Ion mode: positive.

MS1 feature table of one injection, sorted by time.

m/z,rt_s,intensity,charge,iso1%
502.373,409,4.7e3,1,31
507.334,409,3.7e3,-,-
507.326,409,4.1e3,-,-
146.980,409,4.1e3,-,-
458.346,409,2.9e3,1,27
360.362,410,5.9e3,1,26
430.385,410,3.8e3,1,28
463.302,410,3.8e3,-,-
279.092,410,9.9e3,-,-
428.371,410,8.3e3,1,34
375.250,410,6.2e3,1,25
419.279,410,5.0e3,-,-
722.512,410,3.8e3,1,50
400.306,410,2.9e3,-,-
516.357,410,4.2e3,-,-
232.927,411,3.7e3,-,-
126.994,411,3.5e3,-,-
357.138,411,3.0e3,-,-
421.231,411,2.9e3,-,-
354.285,411,3.8e3,-,-
348.288,411,9.0e3,1,29
124.960,411,3.2e3,-,-
347.271,412,5.9e3,-,-
371.270,412,5.8e3,1,21
272.936,412,4.3e3,-,-
752.513,412,2.9e3,-,-
197.916,413,3.6e3,-,-
354.289,413,3.2e3,-,-
282.907,413,3.0e3,-,-
454.388,413,8.6e3,1,32
115.963,413,8.3e3,-,-
126.990,413,3.5e3,-,-
146.979,414,4.1e3,-,-
124.962,414,3.2e3,-,-
282.903,414,3.3e3,-,-
582.366,414,2.9e3,-,-
524.370,414,4.5e3,1,22
273.917,414,3.3e3,-,-
312.364,415,3.4e3,1,27
337.107,415,5.4e3,-,-
225.911,415,1.1e4,1,15
400.376,415,4.2e3,-,-
167.987,415,3.2e3,-,-
231.907,415,2.9e3,-,-
218.148,416,3.7e3,-,-
786.598,417,3.8e3,-,-
396.286,417,6.5e3,1,30
354.283,417,3.4e3,-,-
124.960,417,3.3e3,-,-
232.930,417,3.1e3,-,-
255.945,417,6.0e3,-,-
538.340,417,3.7e3,-,-
186.982,417,3.2e3,-,-
297.239,418,4.6e3,-,-
371.175,418,4.0e3,-,-
272.936,418,3.7e3,-,-
168.029,418,3.6e3,-,-
126.995,418,3.1e3,-,-
389.228,419,3.0e3,-,-
166.105,419,2.9e3,-,-
560.410,420,3.0e3,-,-
329.161,420,3.2e3,-,-
441.188,420,1.6e4,1,22
425.426,420,7.2e3,-,-
188.919,421,1.5e4,-,-
332.332,421,1.4e4,-,-
198.940,421,1.4e4,-,-
101.951,421,1.2e4,-,-
338.343,421,1.1e4,-,-
231.906,421,9.2e3,-,-
316.050,421,8.2e3,-,-
100.112,421,5.3e3,-,-
77.038,421,4.3e3,-,-
382.314,421,3.6e3,-,-
151.034,421,4.4e3,-,-
448.289,421,4.0e3,-,-
538.345,421,3.7e3,-,-
383.279,421,3.6e3,-,-
266.935,421,3.3e3,-,-
341.301,421,3.0e3,-,-
482.323,422,1.7e4,1,24
218.151,422,3.4e3,-,-
261.130,422,5.4e3,-,-
427.301,422,4.2e3,-,-
218.148,422,3.2e3,-,-
104.106,423,1.1e4,-,-
281.662,423,7.1e3,2,31
546.354,423,6.1e3,1,30
261.127,423,5.2e3,-,-
400.300,424,3.1e3,-,-
128.018,424,4.9e3,-,-
282.903,424,3.0e3,-,-
752.518,424,3.0e3,-,-
255.942,424,4.4e3,-,-
355.284,424,4.1e3,1,38
273.917,425,3.1e3,-,-
272.936,425,2.9e3,-,-
724.533,426,4.2e3,1,40
752.507,426,3.0e3,-,-
304.261,426,4.7e3,-,-
